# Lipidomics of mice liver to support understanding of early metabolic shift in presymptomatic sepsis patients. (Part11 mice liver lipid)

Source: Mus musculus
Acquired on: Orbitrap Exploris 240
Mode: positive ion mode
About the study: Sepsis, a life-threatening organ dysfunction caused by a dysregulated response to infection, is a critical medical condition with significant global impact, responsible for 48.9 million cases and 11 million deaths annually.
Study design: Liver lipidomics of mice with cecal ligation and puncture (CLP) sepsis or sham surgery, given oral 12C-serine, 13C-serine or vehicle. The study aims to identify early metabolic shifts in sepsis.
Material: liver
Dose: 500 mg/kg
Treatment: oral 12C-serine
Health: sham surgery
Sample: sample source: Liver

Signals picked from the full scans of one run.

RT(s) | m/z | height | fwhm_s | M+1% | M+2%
44 | 910.493 | 1.0e6 | 3 | - | -
44 | 227.448 | 9.9e5 | 4 | - | -
44 | 500.302 | 8.5e5 | 3 | - | -
44 | 638.287 | 8.3e5 | 3 | - | -
44 | 502.281 | 7.9e5 | 3 | - | -
44 | 219.095 | 7.0e5 | 4 | - | -
45 | 736.354 | 3.3e6 | 3 | - | -
45 | 516.332 | 3.0e6 | 3 | 39 | -
45 | 473.265 | 1.7e6 | 4 | - | -
45 | 851.398 | 1.5e6 | 3 | - | -
45 | 441.208 | 1.3e6 | 3 | - | -
45 | 325.026 | 1.1e6 | 3 | - | -
45 | 433.261 | 9.4e5 | 3 | - | -
45 | 476.269 | 5.5e5 | 4 | - | -
46 | 498.804 | 2.1e6 | 3 | - | -
46 | 223.064 | 2.0e6 | 3 | - | -
46 | 514.297 | 1.9e6 | 5 | - | -
46 | 516.296 | 7.5e5 | 4 | - | -
46 | 282.905 | 4.2e5 | 23 | - | -
46 | 250.118 | 3.2e6 | 3 | - | -
46 | 250.099 | 2.0e6 | 3 | - | -
47 | 228.268 | 6.8e5 | 3 | - | -
48 | 355.070 | 6.1e5 | 7 | - | -
48 | 220.089 | 5.0e5 | 5 | - | -
48 | 214.918 | 4.0e5 | 16 | - | -
48 | 272.258 | 3.0e5 | 3 | - | -
49 | 219.187 | 5.2e5 | 3 | - | -
49 | 455.785 | 2.9e5 | 3 | 44 | -
50 | 214.253 | 3.1e5 | 3 | - | -
50 | 273.185 | 2.8e5 | 5 | 21 | -
51 | 253.180 | 2.8e5 | 3 | - | -
52 | 245.111 | 1.2e6 | 3 | 16 | -
52 | 414.373 | 3.0e5 | 3 | 26 | -
52 | 470.290 | 1.4e6 | 3 | 29 | -
52 | 640.393 | 7.9e5 | 4 | 62 | -
52 | 397.201 | 4.8e5 | 3 | 29 | -
52 | 414.228 | 4.4e5 | 3 | 26 | -
52 | 566.324 | 3.4e5 | 3 | 31 | -
53 | 297.082 | 2.9e6 | 3 | - | -
53 | 299.062 | 2.0e6 | 3 | - | -
53 | 337.075 | 1.7e6 | 3 | 24 | 13
53 | 225.043 | 1.4e6 | 3 | - | -
53 | 224.062 | 1.1e6 | 3 | 8 | -
53 | 225.060 | 8.0e5 | 3 | - | -
53 | 353.049 | 6.8e5 | 3 | 26 | 20
53 | 298.082 | 6.2e5 | 3 | - | -
53 | 281.051 | 5.7e5 | 3 | - | -
53 | 399.045 | 4.3e5 | 3 | 20 | -
53 | 567.364 | 4.1e5 | 3 | 41 | -
53 | 315.093 | 4.1e5 | 3 | 26 | -
53 | 300.061 | 4.0e5 | 3 | - | -
53 | 299.078 | 3.7e5 | 3 | - | -
53 | 227.022 | 3.2e5 | 3 | - | -
53 | 248.059 | 3.0e5 | 3 | - | -
53 | 506.267 | 9.2e5 | 3 | 32 | 31
53 | 433.178 | 8.8e5 | 3 | 23 | 28
53 | 542.324 | 8.7e5 | 3 | 32 | -
53 | 266.150 | 6.0e5 | 3 | - | -
53 | 210.087 | 4.3e5 | 3 | - | -
53 | 478.236 | 2.8e5 | 3 | 27 | -
53 | 704.515 | 2.6e5 | 5 | 38 | -
54 | 660.489 | 2.9e5 | 7 | 45 | -
55 | 478.322 | 5.6e5 | 3 | 36 | -
55 | 616.463 | 3.4e5 | 8 | 38 | -
55 | 428.389 | 4.2e5 | 3 | 36 | -
55 | 572.437 | 3.5e5 | 8 | 32 | -
57 | 518.324 | 2.0e6 | 5 | 30 | 7
57 | 528.411 | 3.8e5 | 12 | - | -
57 | 484.384 | 3.7e5 | 10 | - | -
59 | 590.322 | 1.7e6 | 4 | 33 | 10
59 | 652.292 | 7.1e5 | 3 | 45 | -
59 | 510.168 | 5.7e5 | 5 | 47 | 20
59 | 606.295 | 4.5e5 | 5 | 26 | -
59 | 718.531 | 3.1e5 | 4 | 36 | -
59 | 550.327 | 2.9e5 | 3 | - | -
60 | 224.128 | 1.1e6 | 73 | - | -
60 | 468.308 | 9.2e5 | 3 | 20 | -
60 | 850.543 | 5.3e5 | 5 | 52 | -
60 | 442.295 | 3.0e5 | 3 | - | -
61 | 674.505 | 3.9e5 | 4 | 37 | -
61 | 630.479 | 4.0e5 | 7 | - | -
61 | 472.342 | 3.5e5 | 3 | - | -
62 | 566.322 | 2.7e6 | 3 | 25 | -
62 | 430.405 | 1.4e6 | 3 | - | -
62 | 548.275 | 7.8e5 | 3 | 42 | -
62 | 582.295 | 7.6e5 | 3 | - | -
62 | 628.292 | 7.1e5 | 5 | - | -
62 | 564.240 | 6.5e5 | 3 | - | -
62 | 355.285 | 4.8e5 | 4 | - | -
62 | 398.326 | 4.7e5 | 3 | - | -
62 | 395.277 | 4.6e5 | 6 | - | -
62 | 277.216 | 4.4e5 | 3 | - | -
62 | 385.274 | 4.2e5 | 3 | - | -
62 | 781.983 | 3.7e5 | 3 | - | -
62 | 371.241 | 3.1e5 | 3 | - | -
63 | 586.453 | 4.5e5 | 5 | - | -
63 | 446.399 | 5.1e5 | 6 | - | -
63 | 275.201 | 4.8e5 | 3 | - | -
63 | 375.096 | 4.6e5 | 6 | - | -
63 | 478.177 | 4.2e5 | 5 | - | -
